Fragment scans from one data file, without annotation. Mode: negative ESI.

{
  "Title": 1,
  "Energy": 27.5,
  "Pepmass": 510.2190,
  "mzs": [61.9883],
  "intensities": [1000]
}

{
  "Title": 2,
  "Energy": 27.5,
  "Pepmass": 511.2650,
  "mzs": [59.0138, 82.9541, 96.9601, 103.0150, 162.8391, 164.8366, 350.2089, 407.2440, 427.2839, 429.1528],
  "intensities": [1000, 249, 40, 812, 75, 42, 115, 78, 46, 61]
}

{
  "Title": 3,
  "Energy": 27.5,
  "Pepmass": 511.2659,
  "mzs": [59.0138, 66.0328, 69.9434, 103.0150, 118.1136, 201.7864, 277.1981, 350.2088, 407.2411, 451.5231],
  "intensities": [1000, 53, 143, 858, 67, 76, 65, 206, 68, 61]
}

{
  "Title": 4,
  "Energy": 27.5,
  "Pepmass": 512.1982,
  "mzs": [61.9883],
  "intensities": [1000]
}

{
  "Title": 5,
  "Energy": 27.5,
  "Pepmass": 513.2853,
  "mzs": [191.1441, 237.1496, 265.1442, 265.1802, 300.1728, 314.1522, 397.3106, 413.3061, 441.2993, 513.2803],
  "intensities": [289, 674, 992, 468, 422, 331, 196, 565, 643, 1000]
}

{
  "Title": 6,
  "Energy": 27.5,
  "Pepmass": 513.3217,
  "mzs": [137.0244, 138.0322, 151.0401, 191.1441, 237.1492, 265.1445, 314.1523, 441.2995, 485.3286, 513.3258],
  "intensities": [189, 42, 83, 64, 43, 201, 48, 54, 96, 1000]
}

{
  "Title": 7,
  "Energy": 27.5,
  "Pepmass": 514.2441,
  "mzs": [61.9883, 451.2495],
  "intensities": [1000, 72]
}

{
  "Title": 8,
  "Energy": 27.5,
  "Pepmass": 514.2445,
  "mzs": [61.9883],
  "intensities": [1000]
}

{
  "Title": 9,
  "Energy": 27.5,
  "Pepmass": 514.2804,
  "mzs": [61.9883],
  "intensities": [1000]
}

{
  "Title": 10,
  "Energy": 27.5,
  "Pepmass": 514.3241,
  "mzs": [61.9883],
  "intensities": [1000]
}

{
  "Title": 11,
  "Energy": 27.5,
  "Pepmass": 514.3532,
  "mzs": [61.9882, 162.8389, 164.8360, 350.2050, 455.2773],
  "intensities": [49, 97, 1000, 58, 32]
}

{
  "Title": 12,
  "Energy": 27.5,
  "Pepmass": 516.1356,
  "mzs": [59.0138, 61.9883, 121.0295],
  "intensities": [33, 1000, 566]
}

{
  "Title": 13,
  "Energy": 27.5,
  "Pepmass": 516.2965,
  "mzs": [61.9883],
  "intensities": [1000]
}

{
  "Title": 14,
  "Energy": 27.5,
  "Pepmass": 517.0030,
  "mzs": [59.0138, 174.9925, 201.0254, 217.0029, 343.0369, 359.0142, 374.9919],
  "intensities": [762, 341, 179, 1000, 46, 156, 629]
}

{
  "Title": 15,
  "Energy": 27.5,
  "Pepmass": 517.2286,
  "mzs": [59.0138, 71.0138, 75.0087, 85.0295, 99.0452, 113.0245, 249.0616, 267.0720, 349.1139, 517.2333],
  "intensities": [760, 217, 193, 273, 422, 271, 202, 264, 303, 1000]
}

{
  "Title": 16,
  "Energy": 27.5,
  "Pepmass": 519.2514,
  "mzs": [60.9035, 61.9883, 82.9540, 124.9876, 152.9959, 293.1751, 359.1379, 417.2635, 445.2588, 475.3062],
  "intensities": [322, 457, 349, 338, 364, 1000, 382, 488, 526, 720]
}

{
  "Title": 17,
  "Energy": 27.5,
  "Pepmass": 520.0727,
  "mzs": [125.0244, 161.0240, 169.0141, 305.0668, 457.0768],
  "intensities": [499, 41, 1000, 47, 94]
}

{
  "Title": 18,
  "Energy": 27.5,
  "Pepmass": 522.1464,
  "mzs": [61.9883],
  "intensities": [1000]
}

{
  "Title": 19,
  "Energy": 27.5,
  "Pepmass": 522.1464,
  "mzs": [61.9883, 71.0138, 125.0246, 169.0143, 360.1532],
  "intensities": [1000, 31, 32, 36, 95]
}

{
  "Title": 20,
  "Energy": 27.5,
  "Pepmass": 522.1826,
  "mzs": [61.9883, 108.0217, 125.0244, 152.0114, 153.0149],
  "intensities": [1000, 38, 76, 73, 32]
}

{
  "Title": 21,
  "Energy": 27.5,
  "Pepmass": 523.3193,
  "mzs": [86.0781, 125.0238, 187.9388, 193.0114, 226.7486, 249.9247, 424.8654, 467.1090, 505.1866, 523.3220],
  "intensities": [103, 176, 123, 119, 119, 104, 127, 108, 173, 1000]
}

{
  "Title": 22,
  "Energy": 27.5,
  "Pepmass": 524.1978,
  "mzs": [61.9883],
  "intensities": [1000]
}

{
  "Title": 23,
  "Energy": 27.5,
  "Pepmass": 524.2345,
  "mzs": [61.9883],
  "intensities": [1000]
}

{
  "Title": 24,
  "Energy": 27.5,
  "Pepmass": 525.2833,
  "mzs": [61.9882, 70.0196, 70.0230, 263.2566, 279.0154, 332.0861, 525.2816],
  "intensities": [255, 185, 410, 193, 184, 211, 1000]
}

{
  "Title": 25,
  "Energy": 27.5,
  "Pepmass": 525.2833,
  "mzs": [52.0082, 166.9061, 253.2168, 470.7397, 516.1454, 525.2770],
  "intensities": [705, 799, 839, 775, 829, 1000]
}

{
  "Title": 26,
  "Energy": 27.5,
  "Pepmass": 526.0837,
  "mzs": [61.9883, 151.0035, 178.9987, 242.0218, 270.0169, 271.0248, 287.0201, 316.0221, 317.0298, 463.0881],
  "intensities": [91, 52, 56, 45, 54, 268, 174, 854, 167, 1000]
}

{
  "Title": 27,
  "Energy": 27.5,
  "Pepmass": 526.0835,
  "mzs": [61.9883, 109.0297, 153.0193, 192.0064, 193.0141, 195.0297, 207.0298, 234.0160, 235.0239, 463.0881],
  "intensities": [405, 48, 53, 394, 491, 83, 125, 53, 52, 1000]
}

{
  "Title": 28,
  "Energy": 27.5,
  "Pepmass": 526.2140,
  "mzs": [61.9883],
  "intensities": [1000]
}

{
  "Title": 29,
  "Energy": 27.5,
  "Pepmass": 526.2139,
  "mzs": [61.9883, 466.2363],
  "intensities": [1000, 34]
}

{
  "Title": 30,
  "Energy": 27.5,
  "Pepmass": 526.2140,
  "mzs": [61.9883],
  "intensities": [1000]
}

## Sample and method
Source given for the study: Ardisia japonica
Instrument: Q Exactive
Data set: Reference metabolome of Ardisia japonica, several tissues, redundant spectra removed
